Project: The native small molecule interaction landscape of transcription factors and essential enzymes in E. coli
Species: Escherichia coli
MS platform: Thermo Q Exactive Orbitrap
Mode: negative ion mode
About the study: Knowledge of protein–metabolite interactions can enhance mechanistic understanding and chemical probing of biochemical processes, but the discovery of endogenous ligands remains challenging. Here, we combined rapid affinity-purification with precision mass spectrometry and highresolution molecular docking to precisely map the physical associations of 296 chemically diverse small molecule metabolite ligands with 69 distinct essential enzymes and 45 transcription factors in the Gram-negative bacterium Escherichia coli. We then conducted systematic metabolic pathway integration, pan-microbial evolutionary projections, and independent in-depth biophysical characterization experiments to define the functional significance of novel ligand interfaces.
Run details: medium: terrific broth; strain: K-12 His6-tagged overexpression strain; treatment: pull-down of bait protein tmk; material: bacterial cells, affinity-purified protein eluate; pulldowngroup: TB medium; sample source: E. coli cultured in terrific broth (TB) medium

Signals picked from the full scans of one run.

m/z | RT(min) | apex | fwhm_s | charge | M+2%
657.210 | 7.27 | 8.3e4 | 5 | - | -
500.199 | 7.27 | 8.1e4 | 5 | - | -
701.414 | 7.27 | 6.0e4 | 7 | - | -
311.150 | 7.27 | 4.0e4 | 62 | - | -
270.812 | 7.27 | 3.7e4 | 29 | - | -
230.945 | 7.27 | 3.6e4 | 48 | - | -
158.081 | 7.27 | 3.5e4 | 296 | - | -
285.171 | 7.27 | 3.4e4 | 21 | - | -
362.744 | 7.27 | 3.3e4 | 7 | - | -
255.160 | 7.27 | 3.0e4 | 13 | - | -
259.819 | 7.29 | 4.4e4 | 80 | - | -
607.325 | 7.29 | 4.2e4 | 6 | - | -
297.046 | 7.29 | 3.8e4 | 30 | - | -
483.368 | 7.29 | 3.7e4 | 5 | - | -
303.018 | 7.29 | 3.6e4 | 23 | - | -
125.899 | 7.31 | 1.3e5 | 8 | - | -
412.176 | 7.31 | 1.1e5 | 5 | - | -
563.298 | 7.31 | 4.4e4 | 5 | - | -
175.075 | 7.33 | 1.0e5 | 6 | - | -
316.779 | 7.33 | 4.9e4 | 29 | - | -
323.169 | 7.35 | 9.0e4 | 7 | - | -
695.377 | 7.35 | 4.2e4 | 6 | - | -
196.902 | 7.35 | 4.2e4 | 11 | - | -
170.118 | 7.35 | 3.7e4 | 7 | - | -
651.351 | 7.35 | 3.5e4 | 6 | - | -
301.005 | 7.37 | 1.3e5 | 34 | - | -
467.373 | 7.37 | 5.7e4 | 14 | - | -
192.910 | 7.37 | 4.8e4 | 14 | - | -
135.080 | 7.37 | 4.7e4 | 41 | - | -
283.191 | 7.37 | 4.3e4 | 99 | - | -
229.965 | 7.37 | 4.0e4 | 22 | - | -
411.093 | 7.39 | 7.0e4 | 5 | - | -
212.834 | 7.39 | 6.4e4 | 42 | - | -
114.055 | 7.39 | 3.5e4 | 16 | - | -
175.024 | 7.39 | 3.2e4 | 10 | - | -
585.364 | 7.41 | 1.1e5 | 5 | - | -
167.034 | 7.41 | 4.0e4 | 13 | - | -
372.808 | 7.41 | 3.9e4 | 10 | - | -
359.207 | 7.41 | 3.4e4 | 14 | - | -
183.138 | 7.43 | 5.2e4 | 43 | - | -
385.223 | 7.43 | 3.3e4 | 20 | - | -
243.018 | 7.45 | 5.5e4 | 25 | - | -
149.955 | 7.45 | 5.0e4 | 120 | - | -
185.100 | 7.45 | 4.9e4 | 14 | - | -
169.069 | 7.45 | 4.1e4 | 8 | - | -
189.131 | 7.45 | 4.0e4 | 26 | - | -
301.092 | 7.45 | 4.0e4 | 13 | - | -
136.039 | 7.45 | 3.9e4 | 279 | - | -
373.044 | 7.45 | 3.6e4 | 18 | - | -
339.290 | 7.45 | 3.4e4 | 13 | - | -
387.166 | 7.45 | 3.2e4 | 8 | - | -
285.207 | 7.45 | 3.1e4 | 10 | - | -
341.124 | 7.45 | 3.0e4 | 7 | - | -
241.976 | 7.45 | 3.0e4 | 8 | - | -
247.082 | 7.47 | 5.8e4 | 92 | - | -
149.096 | 7.47 | 5.6e4 | 13 | - | -
385.186 | 7.47 | 5.5e4 | 40 | - | -
138.055 | 7.47 | 5.3e4 | 305 | - | -
197.154 | 7.47 | 4.2e4 | 8 | - | -
194.045 | 7.47 | 4.1e4 | 30 | - | -
225.149 | 7.47 | 3.6e4 | 34 | - | -
369.155 | 7.47 | 3.6e4 | 8 | - | -
391.197 | 7.47 | 3.1e4 | 11 | - | -
555.299 | 7.49 | 8.6e4 | 5 | - | -
223.133 | 7.49 | 8.1e4 | 38 | - | -
196.061 | 7.49 | 4.5e4 | 12 | - | -
361.186 | 7.49 | 4.3e4 | 30 | - | -
271.154 | 7.49 | 3.2e4 | 31 | - | -
375.024 | 7.51 | 6.1e4 | 42 | - | -
441.262 | 7.51 | 4.4e4 | 7 | - | -
277.180 | 7.51 | 4.2e4 | 11 | - | -
402.006 | 7.53 | 1.1e5 | 6 | - | -
337.184 | 7.53 | 6.5e4 | 8 | - | -
429.191 | 7.53 | 4.0e4 | 5 | - | -
119.034 | 7.55 | 4.6e4 | 43 | - | -
125.899 | 7.57 | 1.3e5 | 7 | - | -
708.454 | 7.57 | 8.1e4 | 7 | - | -
673.357 | 7.57 | 5.7e4 | 5 | - | -
499.149 | 7.57 | 5.3e4 | 5 | - | -
733.453 | 7.57 | 5.2e4 | 5 | - | -
297.279 | 7.59 | 8.1e4 | 6 | - | -
219.102 | 7.59 | 7.0e4 | 8 | - | -
164.060 | 7.59 | 5.9e4 | 24 | - | -
366.075 | 7.59 | 3.6e4 | 8 | - | -
383.170 | 7.59 | 3.4e4 | 7 | - | -
284.974 | 7.59 | 3.4e4 | 39 | - | -
451.379 | 7.61 | 5.5e4 | 5 | - | -
359.262 | 7.65 | 1.3e5 | 28 | - | -
423.260 | 7.65 | 4.8e4 | 11 | - | -
198.113 | 7.67 | 4.4e4 | 23 | - | -
167.850 | 7.67 | 4.0e4 | 16 | - | -
439.379 | 7.69 | 1.2e5 | 8 | - | -
313.238 | 7.69 | 7.4e4 | 25 | - | -
443.242 | 7.69 | 3.8e4 | 8 | - | -
273.883 | 7.71 | 4.2e4 | 10 | - | -
119.024 | 7.71 | 3.7e4 | 302 | - | -
245.030 | 7.71 | 3.6e4 | 11 | - | -
399.238 | 7.71 | 3.4e4 | 11 | - | -
132.899 | 7.73 | 1.0e5 | 100 | - | -
335.171 | 7.73 | 8.7e4 | 74 | - | -
137.891 | 7.73 | 7.7e4 | 100 | - | -
509.420 | 7.73 | 7.1e4 | 8 | - | -
341.180 | 7.73 | 6.1e4 | 5 | - | -
349.186 | 7.73 | 5.8e4 | 63 | - | -
155.946 | 7.73 | 4.6e4 | 28 | - | -
401.181 | 7.73 | 4.6e4 | 7 | - | -
283.082 | 7.73 | 4.3e4 | 6 | - | -
397.186 | 7.75 | 3.3e4 | 11 | - | -
252.058 | 7.77 | 8.1e4 | 6 | - | -
247.009 | 7.77 | 7.3e4 | 48 | - | -
253.056 | 7.77 | 6.9e4 | 5 | - | -
453.395 | 7.77 | 5.1e4 | 5 | - | -
498.256 | 7.79 | 5.4e4 | 17 | - | -
154.050 | 7.79 | 4.7e4 | 148 | - | -
216.087 | 7.81 | 6.6e4 | 47 | - | -
431.228 | 7.81 | 4.7e4 | 48 | - | -
158.045 | 7.81 | 4.5e4 | 106 | - | -
193.086 | 7.81 | 4.4e4 | 11 | - | -
112.039 | 7.81 | 4.0e4 | 32 | - | -
200.173 | 7.81 | 3.8e4 | 8 | - | -
364.270 | 7.82 | 1.1e5 | 13 | - | -
353.215 | 7.82 | 1.1e5 | 8 | - | -
435.260 | 7.82 | 7.4e4 | 29 | - | -
200.055 | 7.82 | 7.1e4 | 66 | - | -
305.124 | 7.82 | 6.4e4 | 61 | - | -
261.189 | 7.82 | 5.9e4 | 26 | - | -
401.218 | 7.82 | 4.9e4 | 28 | - | -
174.954 | 7.82 | 4.8e4 | 49 | - | -
245.139 | 7.82 | 4.7e4 | 8 | - | -
481.282 | 7.82 | 4.4e4 | 10 | - | -
391.198 | 7.82 | 4.4e4 | 12 | - | -
247.173 | 7.82 | 4.3e4 | 18 | - | -
341.123 | 7.82 | 4.0e4 | 18 | - | -
232.090 | 7.82 | 3.9e4 | 17 | - | -
417.212 | 7.82 | 3.8e4 | 11 | - | -
179.070 | 7.84 | 5.3e4 | 409 | - | -
169.122 | 7.84 | 4.4e4 | 14 | - | -
226.072 | 7.84 | 4.2e4 | 50 | - | -
393.213 | 7.84 | 3.8e4 | 19 | - | -
220.178 | 7.86 | 6.7e4 | 409 | - | -
240.058 | 7.86 | 6.5e4 | 7 | - | -
237.113 | 7.86 | 4.3e4 | 30 | - | -
315.075 | 7.88 | 1.1e5 | 5 | - | -
167.037 | 7.88 | 4.8e4 | 6 | - | -
389.076 | 7.90 | 6.9e4 | 23 | - | -
317.037 | 7.90 | 6.5e4 | 32 | - | -
407.229 | 7.90 | 4.5e4 | 36 | - | -
231.050 | 7.90 | 4.5e4 | 47 | - | -
216.095 | 7.90 | 4.3e4 | 12 | - | -
196.061 | 7.90 | 4.3e4 | 22 | - | -
295.118 | 7.90 | 4.2e4 | 11 | - | -
159.102 | 7.90 | 3.5e4 | 14 | - | -
169.069 | 7.90 | 3.2e4 | 11 | - | -
244.997 | 7.92 | 7.5e4 | 36 | - | -
243.051 | 7.92 | 7.2e4 | 68 | - | -
345.246 | 7.92 | 6.8e4 | 48 | - | -
244.119 | 7.92 | 5.4e4 | 112 | - | -
230.945 | 7.92 | 5.1e4 | 38 | - | -
551.176 | 7.92 | 4.9e4 | 24 | - | -
475.178 | 7.92 | 4.9e4 | 34 | - | -
355.140 | 7.92 | 4.6e4 | 13 | - | -
246.106 | 7.94 | 3.4e4 | 12 | - | -
346.177 | 7.96 | 1.2e5 | 5 | - | -
163.112 | 7.96 | 1.0e5 | 8 | - | -
493.426 | 7.98 | 4.2e4 | 6 | - | -
162.055 | 8.00 | 4.6e4 | 17 | - | -
224.027 | 8.02 | 4.9e4 | 5 | - | -
225.025 | 8.02 | 3.2e4 | 5 | - | -
481.426 | 8.06 | 8.9e4 | 11 | - | -
136.047 | 8.06 | 3.6e4 | 11 | - | -
123.007 | 8.08 | 3.9e4 | 10 | - | -
200.173 | 8.08 | 3.3e4 | 8 | - | -
125.899 | 8.10 | 1.0e5 | 12 | - | -
232.924 | 8.10 | 6.0e4 | 23 | - | -
449.043 | 8.10 | 4.3e4 | 23 | - | -
123.080 | 8.10 | 4.1e4 | 8 | - | -
194.045 | 8.10 | 3.5e4 | 8 | - | -
172.060 | 8.12 | 4.3e4 | 148 | - | -
191.107 | 8.14 | 7.3e4 | 26 | - | -
551.467 | 8.14 | 6.9e4 | 10 | - | -
255.160 | 8.14 | 3.8e4 | 16 | - | -
220.146 | 8.16 | 8.6e4 | 17 | - | -
235.170 | 8.18 | 1.2e5 | 12 | - | -
125.899 | 8.18 | 7.9e4 | 9 | - | -
525.218 | 8.18 | 6.1e4 | 15 | - | -
375.166 | 8.18 | 6.0e4 | 48 | - | -
319.140 | 8.18 | 5.0e4 | 36 | - | -
386.263 | 8.18 | 4.5e4 | 11 | - | -
275.204 | 8.20 | 6.0e4 | 32 | - | -
401.218 | 8.20 | 5.1e4 | 12 | - | -
261.098 | 8.20 | 5.0e4 | 51 | - | -
618.298 | 8.20 | 4.9e4 | 10 | - | -
359.135 | 8.20 | 3.7e4 | 17 | - | -
397.186 | 8.22 | 5.9e4 | 17 | - | -
421.281 | 8.24 | 1.1e5 | 29 | - | -
373.045 | 8.24 | 8.0e4 | 15 | - | -
132.866 | 8.26 | 6.1e4 | 65 | - | -
202.071 | 8.26 | 5.4e4 | 61 | - | -
283.082 | 8.26 | 5.4e4 | 12 | - | -
237.113 | 8.26 | 5.3e4 | 20 | - | -
